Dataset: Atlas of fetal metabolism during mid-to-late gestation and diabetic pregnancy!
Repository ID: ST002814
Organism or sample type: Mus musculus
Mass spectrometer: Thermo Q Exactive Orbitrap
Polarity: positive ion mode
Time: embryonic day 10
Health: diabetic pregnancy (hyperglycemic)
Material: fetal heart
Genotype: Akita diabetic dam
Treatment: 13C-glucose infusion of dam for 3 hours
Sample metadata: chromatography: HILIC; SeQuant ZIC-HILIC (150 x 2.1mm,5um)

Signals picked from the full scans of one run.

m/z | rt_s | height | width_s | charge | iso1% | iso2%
174.055 | 131 | 1.7e5 | 30 | - | - | -
145.122 | 131 | 1.4e5 | 14 | - | - | -
192.069 | 134 | 2.0e5 | 51 | - | - | -
207.122 | 134 | 1.1e5 | 36 | - | - | -
298.096 | 137 | 2.6e5 | 33 | - | - | -
161.071 | 137 | 2.1e5 | 27 | - | - | -
296.098 | 137 | 1.3e5 | 39 | - | - | -
316.138 | 137 | 1.0e5 | 15 | - | - | -
190.107 | 140 | 3.9e5 | 123 | - | - | -
131.070 | 140 | 2.7e5 | 48 | - | - | -
226.128 | 140 | 2.0e5 | 50 | - | - | -
185.098 | 140 | 9.9e4 | 48 | - | - | -
155.070 | 140 | 8.2e4 | 39 | - | - | -
223.056 | 140 | 7.8e4 | 18 | - | - | -
209.101 | 143 | 1.3e5 | 54 | - | - | -
323.109 | 143 | 1.3e5 | 41 | - | - | -
224.149 | 143 | 1.2e5 | 36 | - | - | -
132.102 | 143 | 1.1e5 | 39 | - | - | -
203.138 | 143 | 9.5e4 | 45 | - | - | -
205.060 | 143 | 7.6e4 | 46 | - | - | -
159.113 | 145 | 1.5e5 | 39 | - | - | -
178.061 | 145 | 7.2e4 | 46 | - | - | -
247.173 | 148 | 2.2e5 | 57 | - | - | -
193.107 | 148 | 2.0e5 | 48 | - | - | -
332.330 | 148 | 1.9e5 | 42 | 1 | 29 | -
154.050 | 148 | 9.8e4 | 143 | - | - | -
254.159 | 148 | 6.1e4 | 40 | - | - | -
403.214 | 148 | 5.5e4 | 12 | - | - | -
133.086 | 148 | 5.2e4 | 15 | - | - | -
192.127 | 152 | 1.2e5 | 30 | - | - | -
141.077 | 152 | 5.9e4 | 21 | - | - | -
235.117 | 152 | 5.5e4 | 31 | - | - | -
212.128 | 155 | 1.1e5 | 58 | - | - | -
202.211 | 155 | 7.4e4 | 31 | - | - | -
127.056 | 155 | 5.9e4 | 36 | - | - | -
204.069 | 155 | 5.2e4 | 72 | - | - | -
143.070 | 155 | 4.3e4 | 88 | - | - | -
188.091 | 158 | 2.6e5 | 63 | - | - | -
197.057 | 158 | 1.4e5 | 37 | - | - | -
112.076 | 158 | 9.9e4 | 34 | - | - | -
